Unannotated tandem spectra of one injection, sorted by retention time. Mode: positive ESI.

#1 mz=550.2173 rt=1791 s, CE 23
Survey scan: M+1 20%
abundant (over 50%) at m/z 228.9612.
less abundant (15 to 50%) at m/z 158.9702 445.8595 412.2776 181.1373 441.7400 368.9844 282.8704.

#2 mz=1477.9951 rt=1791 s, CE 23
abundant (over 50%) at m/z 228.9616 1037.6302 1151.0201 431.7173 337.0833 518.5519 772.1755 354.0656 251.2734.

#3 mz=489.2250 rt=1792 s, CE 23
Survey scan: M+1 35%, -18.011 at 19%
abundant (over 50%) at m/z 489.2255.
low abundance (up to 15%) at m/z 228.9632 98.1081 79.9487 244.8385 64.9094 410.0144 107.0269.

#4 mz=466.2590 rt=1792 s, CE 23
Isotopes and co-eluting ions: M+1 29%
abundant (over 50%) at m/z 385.0641 449.2419 55.9221 351.8454 210.9344.

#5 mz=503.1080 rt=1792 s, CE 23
abundant (over 50%) at m/z 415.0374 299.0622.
less abundant (15 to 50%) at m/z 104.9885 281.0507 369.4247 503.1114 186.1907 363.0379 165.9836.

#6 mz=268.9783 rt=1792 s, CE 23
abundant (over 50%) at m/z 83.0114 75.0649 123.9706 63.0669 194.8707.

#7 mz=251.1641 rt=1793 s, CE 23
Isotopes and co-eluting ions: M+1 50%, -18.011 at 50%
abundant (over 50%) at m/z 251.1637 135.0804.
less abundant (15 to 50%) at m/z 88.9784 129.9813 102.0932 116.9485 66.9736.

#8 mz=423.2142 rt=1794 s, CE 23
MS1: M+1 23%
abundant (over 50%) at m/z 423.2141.
low abundance (up to 15%) at m/z 124.1297 93.9384 134.9825 126.1110.

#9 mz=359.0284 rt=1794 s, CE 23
abundant (over 50%) at m/z 228.9669 210.1021 180.0758 64.0919.

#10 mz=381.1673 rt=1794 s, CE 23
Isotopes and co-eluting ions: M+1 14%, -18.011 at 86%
abundant (over 50%) at m/z 381.1672.
low abundance (up to 15%) at m/z 228.9647 91.1127 264.2028 147.0840 191.8239 205.9412.

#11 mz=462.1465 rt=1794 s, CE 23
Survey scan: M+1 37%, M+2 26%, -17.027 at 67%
abundant (over 50%) at m/z 202.0890 61.8290 420.6167 86.2048 100.5637 288.1536 61.1871 77.1844.

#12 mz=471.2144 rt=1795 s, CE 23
abundant (over 50%) at m/z 471.2146.
less abundant (15 to 50%) at m/z 345.6716.
low abundance (up to 15%) at m/z 54.9378 270.2992 402.0749 116.0397 344.3009 94.9626 52.9023 362.7382 112.9587.

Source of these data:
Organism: Homo sapiens
Instrument: Thermo Orbitrap Exploris 240
Material: cultured fibroblast cells
Treatment: mock infection
Strain: HFF-hTERT fibroblasts
Time: 48 hours post infection
This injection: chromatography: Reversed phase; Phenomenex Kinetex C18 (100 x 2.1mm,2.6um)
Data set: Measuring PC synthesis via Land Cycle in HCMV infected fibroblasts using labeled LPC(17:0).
